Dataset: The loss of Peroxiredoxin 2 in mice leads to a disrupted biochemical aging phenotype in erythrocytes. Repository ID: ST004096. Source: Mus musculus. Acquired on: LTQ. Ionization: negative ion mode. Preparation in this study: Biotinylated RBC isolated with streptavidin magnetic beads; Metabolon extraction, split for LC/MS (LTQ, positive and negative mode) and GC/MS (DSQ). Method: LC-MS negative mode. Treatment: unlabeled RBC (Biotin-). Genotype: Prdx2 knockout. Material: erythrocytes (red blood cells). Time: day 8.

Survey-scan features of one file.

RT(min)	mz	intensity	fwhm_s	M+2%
6.01	555.5	2.2e4	3	-
6.02	106.7	6.7e4	9	-
6.02	830.9	1.8e4	3	-
6.03	836.3	2.3e4	8	-
6.03	862.3	2.2e4	6	-
6.04	211.1	2.1e4	18	-
6.04	885.6	9.1e4	6	-
6.04	346.4	8.4e4	39	-
6.04	887.2	2.7e4	31	-
6.05	186.1	4.1e4	55	-
6.05	164.1	3.2e4	52	-
6.05	819.6	1.7e4	4	-
6.06	834.0	1.4e5	7	-
6.06	165.1	8.5e4	50	-
6.06	107.0	4.0e4	3	-
6.07	762.5	2.8e4	10	-
6.08	446.4	5.8e4	39	-
6.08	517.5	5.1e4	38	-
6.08	596.0	2.6e4	3	-
6.09	833.4	3.5e4	4	-
6.09	372.8	2.3e4	6	-
6.11	345.4	2.9e5	39	-
6.11	717.6	3.3e4	36	-
6.11	646.7	2.6e4	28	-
6.13	560.6	3.4e4	37	-
6.14	860.1	7.5e4	15	-
6.16	834.4	4.4e4	7	-
6.16	861.1	5.1e4	13	-
6.17	848.2	2.0e4	13	-
6.18	465.3	1.5e5	2	11
6.18	527.0	2.4e4	3	-
6.18	782.4	5.1e4	3	13
6.18	859.4	3.2e4	2	-
6.19	166.1	3.9e4	50	-
6.19	406.6	1.8e4	10	-
6.21	764.5	6.5e4	9	-
6.21	862.9	1.9e4	2	-
6.22	833.6	8.2e4	8	-
6.22	183.2	1.9e4	64	-
6.22	874.6	4.9e4	39	-
6.22	722.6	1.8e4	10	-
6.23	862.5	2.5e4	5	-
6.23	134.2	1.8e4	49	-
6.24	846.2	5.5e4	10	-
6.24	832.6	1.1e5	25	-
6.25	854.4	1.8e5	3	16
6.25	409.4	1.5e5	3	7
6.25	831.6	9.9e4	39	-
6.25	857.6	6.8e4	3	-
6.25	859.6	3.5e4	3	-
6.25	876.6	2.1e4	10	23
6.26	759.6	4.3e4	39	-
6.27	606.7	1.7e4	3	-
6.30	159.1	3.5e4	39	-
6.31	145.0	1.3e5	9	-
6.31	161.1	1.8e4	50	-
6.32	228.9	2.6e4	8	-
6.33	103.2	1.8e4	50	-
6.35	163.1	2.9e4	52	-
6.45	146.1	2.6e4	2	-
